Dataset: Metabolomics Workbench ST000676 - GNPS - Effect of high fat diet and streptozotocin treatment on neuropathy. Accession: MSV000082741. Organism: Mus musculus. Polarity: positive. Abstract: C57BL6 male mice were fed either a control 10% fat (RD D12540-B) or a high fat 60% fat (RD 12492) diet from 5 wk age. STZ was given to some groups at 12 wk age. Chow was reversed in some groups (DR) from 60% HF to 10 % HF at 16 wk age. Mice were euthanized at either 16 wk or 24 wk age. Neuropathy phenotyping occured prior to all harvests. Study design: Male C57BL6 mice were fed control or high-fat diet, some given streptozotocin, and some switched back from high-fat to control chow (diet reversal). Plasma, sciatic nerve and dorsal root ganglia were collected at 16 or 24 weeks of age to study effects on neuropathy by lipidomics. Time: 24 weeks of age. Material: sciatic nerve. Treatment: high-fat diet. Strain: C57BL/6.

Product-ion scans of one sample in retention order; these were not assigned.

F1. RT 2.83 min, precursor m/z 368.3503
    m/z (Th)      rel_int
    368.3502          100
    309.2807           66
     88.1125           15
     89.1164            8
    323.3126            6

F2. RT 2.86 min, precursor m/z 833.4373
    m/z (Th)      rel_int
    833.4371          100
    554.2562           18
    555.2574           16
    553.2489            4
    301.1424            2
    648.6087            1
    660.6176            1
    553.2811            1
    773.2914            1
    773.5426            1
    302.1422            1
    634.5893            1
     59.0619            1

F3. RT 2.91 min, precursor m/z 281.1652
    m/z (Th)      rel_int
    151.0282          100
    150.0263           79
    149.0233           54
    281.1623           25
    207.0921           19
    206.0888            9
    205.0835            6
    121.0269            5
    122.0331            4

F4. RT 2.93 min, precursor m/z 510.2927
    m/z (Th)      rel_int
    510.2916          100
    449.2416           29
    184.0731            8
    104.1069            6
    167.9793            5
    493.4106            3
    492.3396            3
    283.1751            3
    467.2487            1

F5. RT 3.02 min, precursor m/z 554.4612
    m/z (Th)      rel_int
    554.4614          100
    371.1011           96
    355.0693           68
    537.4333           34
    223.0641           22
    281.0494           19
    420.1841           18
    266.9987           17
    537.1454           10
    207.0310            8
    419.1850            7
    297.0807            6
    552.4951            6
    327.1968            4

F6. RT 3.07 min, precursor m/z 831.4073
    m/z (Th)      rel_int
    553.2551          100
    831.4088           31
    301.1407           11

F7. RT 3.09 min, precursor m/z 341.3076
    m/z (Th)      rel_int
    341.3112          100
     59.0622           65
    323.2172           22
    301.1412           16
    296.2969           12
    229.0408           12
    165.0651           10
    236.9535            8
     85.0644            7
    323.2472            6
     91.0555            6
    152.0602            4
    247.0432            4
    239.2356            4
    239.1311            4
    265.0600            4
    228.0854            3
    228.0921            3

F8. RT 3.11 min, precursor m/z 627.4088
    m/z (Th)      rel_int
    219.1735          100
    301.1325            6
    523.2021            4

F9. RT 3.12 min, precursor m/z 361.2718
    m/z (Th)      rel_int
    361.2700          100
    301.1384           42
    240.9933            9
    344.1458            9
    302.1411            9
    163.0775            8
    164.0800            7
    303.1484            6
    343.2342            4
    105.0348            4
    320.2908            4
    345.2925            3
    301.1628            3
    343.3054            3
    268.2972            2
     59.0643            2

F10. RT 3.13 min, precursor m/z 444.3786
    m/z (Th)      rel_int
    444.3836          100
    324.2268           76
    310.2160           52
     59.0622           39
    323.2231           30
    309.2153           28
    384.2470           26
    395.3237           16
    342.2368           15
    185.1188           12
    345.2794           12
    409.3845           11
    427.3622            8
    315.2538            8
    381.3406            7
    427.3353            6
    319.1741            5
    100.1158            4

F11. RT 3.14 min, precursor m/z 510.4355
    m/z (Th)      rel_int
    510.4321          100
    184.0741           48
    493.4180           35
    492.3367           20
    449.2413           19
    104.1082           17
    367.2743           15
    492.3644           12
    433.3429           12
    493.3941           10
    283.1656            6
    177.1124            6
    406.2783            6
    433.3179            5
    390.2613            5
    450.2660            4
    166.0614            4
    283.1854            3

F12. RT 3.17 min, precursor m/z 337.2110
    m/z (Th)      rel_int
     59.0626          100
    337.2113           55
    279.0928           10

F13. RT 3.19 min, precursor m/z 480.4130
    m/z (Th)      rel_int
    480.4152          100
    439.3180           98
    338.1980           23
    339.2937           15
    379.3701           13
    167.9968           12
    379.2325            9
    336.3297            8
    420.2010            7

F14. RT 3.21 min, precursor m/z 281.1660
    m/z (Th)      rel_int
    151.0274          100
    150.0254           81
    149.0228           55
    281.1648           32
    207.0914           17
    206.0873           10

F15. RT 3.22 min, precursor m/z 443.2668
    m/z (Th)      rel_int
    323.2254          100
    443.2616           67
    309.2094           44
    383.2473           29
    341.2338            5

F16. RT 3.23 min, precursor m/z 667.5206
    m/z (Th)      rel_int
    667.5169          100
    309.2093           14
    607.4973           12
    323.2249           12
    383.2455            3
    665.3934            1

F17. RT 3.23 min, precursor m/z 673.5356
    m/z (Th)      rel_int
    329.2422          100
    673.5356           72
    367.2782           22
    389.2652            7

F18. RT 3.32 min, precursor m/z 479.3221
    m/z (Th)      rel_int
    479.3254          100
     88.1124           30
     59.0625           14
     89.1162            7
    461.2541            2
    419.2226            1
    420.2025            1
    413.2553            1
    461.4097            1

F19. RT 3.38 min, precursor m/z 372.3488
    m/z (Th)      rel_int
    372.3467          100
    355.1083           19
    297.2756           10
    116.1070            7
    355.3048            5
     59.0617            3
    337.3397            3
    355.3327            3
     98.0980            2
    355.1956            2
    134.1151            2
     88.1125            2
    355.3149            2
    355.2215            2
    305.2775            2
    323.3059            2
    354.3504            2
    135.1215            1

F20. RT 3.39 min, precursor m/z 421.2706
    m/z (Th)      rel_int
    386.3358          100
    404.3456           53
    169.0249           25
    361.1463           11
    339.2096            7
    256.9983            7
    385.3435            6
    368.3340            6
    112.9989            5
    403.3657            4
    256.9651            4
    338.9595            4
     59.0631            4

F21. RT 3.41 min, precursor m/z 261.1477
    m/z (Th)      rel_int
     98.9754          100
    159.0307           63
    139.9956           34
    159.9948           31
    242.9332           18
     99.9779           17
    220.0978           13
    200.0583           12
    201.0647            8
    158.9951            7
    244.1574            4

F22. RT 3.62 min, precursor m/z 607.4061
    m/z (Th)      rel_int
    607.4065          100
    384.3316           14
    366.3194            5
    590.4467            5
    217.1033            4
    301.1436            4
    383.3289            4
     59.0617            3
    365.3369            2
    413.2641            2
    554.4219            2
    329.2385            2
    329.1555            2
    589.4279            2
    525.0955            2
    563.2416            1
    184.0733            1
    589.3936            1

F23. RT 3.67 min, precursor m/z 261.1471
    m/z (Th)      rel_int
     98.9758          100
    158.9957           75
    201.0760           55
    141.0010           36
     99.9788           35
    139.9991           23
    160.0377           21
    159.0314           18
    226.1387           17
    226.1837           13
    160.0047            7
    141.0374            7
    200.0626            6

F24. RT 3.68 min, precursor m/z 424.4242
    m/z (Th)      rel_int
    424.4250          100
    381.3815           27
    323.2269           12
     70.0672            8
    338.3362            7
    336.3316            5
    239.1494            4
    367.3667            4
    407.3405            3
    407.3178            2
    338.3543            2
    407.4000            2
    406.4078            1
    338.3631            1

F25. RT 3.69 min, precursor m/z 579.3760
    m/z (Th)      rel_int
    301.1405          100
    579.3769           19

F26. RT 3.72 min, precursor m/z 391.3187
    m/z (Th)      rel_int
    149.0225          100
    167.0329           15
    279.1577           10

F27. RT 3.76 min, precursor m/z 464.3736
    m/z (Th)      rel_int
    447.2858          100
    423.3220           59
     74.0966           48
    181.0244           10
    184.0716            5

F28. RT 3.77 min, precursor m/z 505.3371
    m/z (Th)      rel_int
    505.3392          100
     59.0626           17
    496.8693           10
    373.3145            4
    149.0253            4
    115.0891            2
    392.2993            2
    177.1143            2
    442.9121            2
    370.7417            2
    133.0842            1
    261.9680            1
    488.2935            1
    488.3711            1
     89.0661            1
    488.3474            1
    150.0215            1
    392.2784            1

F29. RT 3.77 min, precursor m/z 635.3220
    m/z (Th)      rel_int
    635.3219          100
    579.2642           19
    523.1997           12
    467.1400            6
    219.1740            4
    361.0979            2
    279.1129            2
    271.2068            2
    163.1124            2
    223.0511            2
    241.1936            1
    215.1431            1
    297.1234            1

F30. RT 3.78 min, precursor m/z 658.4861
    m/z (Th)      rel_int
    658.4900          100
    177.0899           17
    459.2672            4
    623.4797            2
    459.2569            2
    556.1098            2
    617.1663            1
    219.1733            1
    133.0648            1
    641.4775            1

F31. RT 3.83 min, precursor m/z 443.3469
    m/z (Th)      rel_int
    443.3472          100
    323.2254           18
    301.1417            6
    426.3670            5
    338.9972            5
    394.3407            4
    383.2435            3
     59.0619            3
    309.2059            3
    383.3229            2
    408.3581            2
    383.2772            2
    425.3446            2
    287.2792            2
    408.3900            2
     88.1122            2
    426.3263            2
    139.0734            2

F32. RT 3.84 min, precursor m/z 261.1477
    m/z (Th)      rel_int
     98.9748          100
    140.0010           45
     99.9784           30
    141.0030           26
    160.0356           25
    159.9993           22
    201.0681           22
    159.0314           19
    158.9983           15
    159.0429           11
    201.0253           10
    226.1856           10
    220.0603            9
    220.0896            9
    140.9609            8
     59.0620            7
    201.1133            5
    144.9256            4

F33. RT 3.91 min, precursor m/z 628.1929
    m/z (Th)      rel_int
    371.0995          100
    355.0692           83
    628.1915           82
    445.1182           25
    223.0638           19
    281.0499           16
    266.9991           16
    341.0163           13
    429.0863           11
    593.1566            8
    297.0813            7
    611.1632            6
    207.0312            5

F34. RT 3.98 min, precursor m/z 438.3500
    m/z (Th)      rel_int
    438.3531          100
    393.2910           30
    378.1291           17
    397.2819           15
    149.0221           14
    403.3538           13
    150.0241           12
    397.2951           11
    421.3807            8
    155.0308            8
    151.0309            7
    262.0503            7
    403.3260            6
    392.2915            5
    285.1633            5
    173.0399            5
    239.1486            5
     88.1133            5

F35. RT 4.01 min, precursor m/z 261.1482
    m/z (Th)      rel_int
     98.9762          100
     99.9789           38
    140.0024           29
    160.0372           29
    141.0047           25
    160.0003           23
    200.0530           21
    158.9948           17
    201.0621           16
    226.1487           14
    208.1428           14
    201.0306           14
    159.0319           13
    244.2042            8
    244.1547            8
    200.9657            8
    220.0976            6
    220.0598            6

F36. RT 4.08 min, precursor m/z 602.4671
    m/z (Th)      rel_int
    602.4620          100
     88.1119           12
    324.2215           11
    279.1561            7
    324.3362            4
    324.3216            4
    414.2795            4
    149.0247            2
     88.0768            2
    212.1178            1
    205.0943            1

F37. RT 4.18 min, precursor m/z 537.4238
    m/z (Th)      rel_int
    537.4221          100
     59.0626           13
    479.3669            1
    479.2466            1
    282.0451            1
    281.0488            1
    403.3107            1
    417.1679            1
    222.0853            1
    504.0998            1
    502.3570            1
    282.0605            1
    477.2234            1
    146.1567            1
    375.3008            1
    373.3148            1

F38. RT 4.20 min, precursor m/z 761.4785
    m/z (Th)      rel_int
    761.4888          100
    184.0728           73
    219.1736           42
    185.0760           11
    744.4563            6
    759.1562            5
    688.3833            4
    576.5110            3

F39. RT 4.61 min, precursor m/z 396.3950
    m/z (Th)      rel_int
    396.3963          100
     59.0619           96
    338.3443           10
    379.3185            6
    379.3547            5

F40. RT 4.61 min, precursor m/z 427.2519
    m/z (Th)      rel_int
    427.2511          100
    179.0007           15
    164.9847           10
    247.0616           10
    263.0636            6
    261.0753            4
    180.9813            3
    329.1459            2
    219.0309            2
     88.1118            2
    194.9955            2
    410.3982            2
    344.9780            1
    409.2895            1
    409.3484            1
    324.3553            1
    286.9165            1
    256.9841            1

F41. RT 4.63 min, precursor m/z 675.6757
    m/z (Th)      rel_int
    338.3400          100
    184.0732           52
    675.6675           50
    616.1854           36
    285.1739           33
    658.5340           28
    321.3097           19
    577.5229           17
    185.0695           11
    397.2815           11
    640.6113            9
    310.2469            8
    468.3739            6
    577.5467            4

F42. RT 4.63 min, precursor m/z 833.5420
    m/z (Th)      rel_int
    833.5402          100
    417.1564           51
    592.2723           12
    219.1721            8
    648.3335            5
    760.4551            4
    704.3930            4
    816.4970            3

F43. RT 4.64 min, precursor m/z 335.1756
    m/z (Th)      rel_int
    335.1769          100
    271.2048           25
    279.1150           19
    243.1726            8
    149.0203            7
    215.1451            7
    281.1282            7
    223.0486            7
    213.1652            6
    277.1270            5
    256.9684            4
    277.1582            4
    159.0813            4
     57.0713            3
    283.1436            3
    269.1791            3
    161.0969            3
    305.1566            3

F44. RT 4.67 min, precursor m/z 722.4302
    m/z (Th)      rel_int
    722.4263          100
    621.3069           39
    102.1276           27
    565.2427            2
    509.1848            2

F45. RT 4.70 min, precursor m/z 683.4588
    m/z (Th)      rel_int
    623.3174          100
    622.3124           21
    511.1914           17
    567.2542           16
    510.1868           12
    566.2484            8
    621.3105            4

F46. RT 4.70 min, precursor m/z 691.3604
    m/z (Th)      rel_int
    691.3625          100
    413.2650           26
     71.0623           15
    576.5043            8
    301.1412            8
    689.1743            3
    674.4881            2

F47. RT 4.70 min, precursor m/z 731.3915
    m/z (Th)      rel_int
    731.3987          100
    111.0928           41
    184.0730           15
    111.0592            4
    340.3030            2
    340.2845            2
    590.5494            2

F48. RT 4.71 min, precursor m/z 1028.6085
    m/z (Th)      rel_int
    621.3109          100
    638.3377           38
   1028.6141           15
    565.2484            8

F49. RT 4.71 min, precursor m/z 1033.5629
    m/z (Th)      rel_int
   1033.5725          100
    643.2933           65
    413.2675           36

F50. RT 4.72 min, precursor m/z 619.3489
    m/z (Th)      rel_int
    619.3558          100
    456.3404           64
    335.1902           18

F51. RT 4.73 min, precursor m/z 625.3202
    m/z (Th)      rel_int
    625.3192          100
    565.2445           13
    569.2567           13
    513.2012           12
    512.1936           12
    568.2601            5
    509.1819            4
    456.1259            4
    511.1930            3
    336.1782            2
    279.1100            2
    455.1280            2
    453.1194            2
    225.0561            2
    280.1173            2
    511.1740            1
    223.0496            1
    281.1184            1

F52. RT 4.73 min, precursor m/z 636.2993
    m/z (Th)      rel_int
    621.3071          100
    621.3344           16
    219.1787            9
    521.4547            7
    453.1455            7

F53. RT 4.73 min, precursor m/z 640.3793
    m/z (Th)      rel_int
    623.3157          100
    567.2535           27
    511.1910           23
    510.1886           16
    622.3142           12
    566.2512           10
    455.1292            7
    454.1263            6
    336.1810            5
    337.1841            4

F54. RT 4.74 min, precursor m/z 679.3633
    m/z (Th)      rel_int
    679.3618          100
     59.0629           27
    621.3087           11
    677.1956            4
    509.1848            2
    565.2440            1

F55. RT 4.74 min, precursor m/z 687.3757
    m/z (Th)      rel_int
    627.3129          100
    646.2999           35
    645.3213           17
    687.3742            7

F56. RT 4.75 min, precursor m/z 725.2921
    m/z (Th)      rel_int
    643.2898          100
    725.2911           66
    684.2369           13
    624.3224            9
    623.3141            5

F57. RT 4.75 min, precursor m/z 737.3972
    m/z (Th)      rel_int
    116.1431          100
    719.2895           56
    117.1006           53
    117.1443           30
    719.3173           22
    622.2938           16
    643.2959           15
    719.5087           15
    624.3218           14
    552.4861           13
    509.1736           10
    621.3038            8
    639.5818            7
    677.2726            7
    677.2537            6
    116.1061            6
    621.2803            5
    509.1471            5

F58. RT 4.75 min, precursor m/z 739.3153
    m/z (Th)      rel_int
    621.3091          100
    119.0261           63
    638.3340           32
    118.1210           18
    565.2523           17
    722.3857           15
    722.4186           14
    509.1826           11
    622.3341            8
    643.3013            6
    118.0857            6
    622.3113            4

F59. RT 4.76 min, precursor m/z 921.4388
    m/z (Th)      rel_int
    643.2918          100
    921.4456           72
    301.1397           18

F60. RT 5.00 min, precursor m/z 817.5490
    m/z (Th)      rel_int
    817.5456          100
    219.1731           18
    688.3928           16
    800.5181           11
    632.3314            9
    744.4527            6
    179.1056            5
    576.2699            4
    470.2296            4
    582.3513            3
    163.1103            3
    526.2875            3
    364.1867            1
    184.0721            1
    308.1230            1
    220.1755            1

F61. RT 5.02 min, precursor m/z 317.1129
    m/z (Th)      rel_int
    317.1137          100
    256.9598           16
    282.2563            7
    214.9519            3
     88.1140            2
    128.9504            2
    282.2049            1
    257.0023            1
    257.2574            1
     59.0613            1
    254.2031            1

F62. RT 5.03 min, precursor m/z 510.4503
    m/z (Th)      rel_int
    510.4509          100
    475.4551           19
     88.1139           19
    469.3802           16
    493.4113           11
    469.4024            9
    184.0724            6
    450.3532            5
    419.3441            4
    222.1103            4
    469.3703            3
    184.0868            2
    173.1257            2
     59.0626            2
    135.1210            2
    475.4120            1
    104.1086            1

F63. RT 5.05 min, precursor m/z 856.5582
    m/z (Th)      rel_int
    671.5012          100
    769.4651            6

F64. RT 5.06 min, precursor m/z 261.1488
    m/z (Th)      rel_int
     98.9746          100
    160.0334           73
    261.1487           60
    140.0023           34
    220.0661           31
    201.0515           26
    201.0681           26
    159.0326           26
     99.9808           21
    226.2001           19
    201.0297           18
    158.9921           13
     99.9921           12
    244.1421            6
    243.2146            6
    177.0694            6

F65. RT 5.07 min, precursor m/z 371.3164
    m/z (Th)      rel_int
    371.3196          100
    129.0554           49
     59.0627           41
    268.9750           37
    259.1957           24
    147.0666           23
    166.9478           18
    354.3704           16
    354.3470           14
    101.0624           13
     55.0618           12
    111.0432           12
     88.1125           10
    267.0116            9
    355.0674            7
    354.3842            7
    268.9644            6
    241.1729            6

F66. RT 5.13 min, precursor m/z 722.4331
    m/z (Th)      rel_int
    722.4361          100
    102.1259           11
    621.3011            4
    607.5444            3
    621.3226            3
    184.0695            3
     88.1132            2
    705.4705            1
    705.4935            1
    607.5848            1
    509.1702            1
    133.0915            1
    335.2577            1
    314.1512            1
    219.1700            1

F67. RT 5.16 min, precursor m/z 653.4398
    m/z (Th)      rel_int
    653.4478          100
    583.1045           72
    119.0856           17
    636.3358           10
    481.0786            9
    385.2938            6
    580.2728            5
    519.3721            4
    636.3120            4
    580.2474            3

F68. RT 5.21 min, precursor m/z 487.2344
    m/z (Th)      rel_int
    417.1556          100
    487.2382           58
    361.1021           13
    147.0209           13
    165.0304           10
    305.0386           10
    452.3892            8
    427.3372            8
    210.9944            7
    209.0751            6
     97.0737            6
    229.0121            5
    147.1119            5
    335.2965            5
    469.3596            5
    420.3780            4

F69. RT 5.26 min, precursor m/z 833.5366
    m/z (Th)      rel_int
    833.5370          100
    219.1733           23
    564.3440           13
    235.1681            9
    648.5114            9
    179.1054            8
    346.1741            5
    217.1580            4
    742.4430            4
    362.1689            4
    782.4944            4
    592.2756            3
    704.3922            2
    193.1214            2
    260.1662            2
    648.3193            2
    799.5114            1
    799.4814            1

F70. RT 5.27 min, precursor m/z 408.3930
    m/z (Th)      rel_int
    149.0226          100
    391.2822           79
    408.3927           22
    167.0330           15
    279.1594           12
    113.1313            5

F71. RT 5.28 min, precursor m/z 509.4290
    m/z (Th)      rel_int
     59.0633          100
    119.0254           72
    477.4235           47
    231.0563           14
    119.1236           10
    301.1413            8
     88.1083            4

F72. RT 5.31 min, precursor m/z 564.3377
    m/z (Th)      rel_int
    564.3429          100
    219.1739           41
    346.1799           30
    547.3896           15
    260.1632           14
    413.3224            8
    529.3985            8
    203.1393            3
    529.3652            3
    267.2652            3

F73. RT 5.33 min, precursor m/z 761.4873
    m/z (Th)      rel_int
    576.5021          100
    184.0721           38
    219.1729           25
    632.3409           10
    575.5037            9
    620.4714            8
    688.3980            7
    744.4431            5
    759.1486            5
    185.0773            5
    744.4753            4

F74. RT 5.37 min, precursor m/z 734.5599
    m/z (Th)      rel_int
    734.5660          100
    184.0729           12
    616.1761           11
    549.4821            5
    674.2226            1
    621.3498            1
    455.3232            1
    674.2820            1
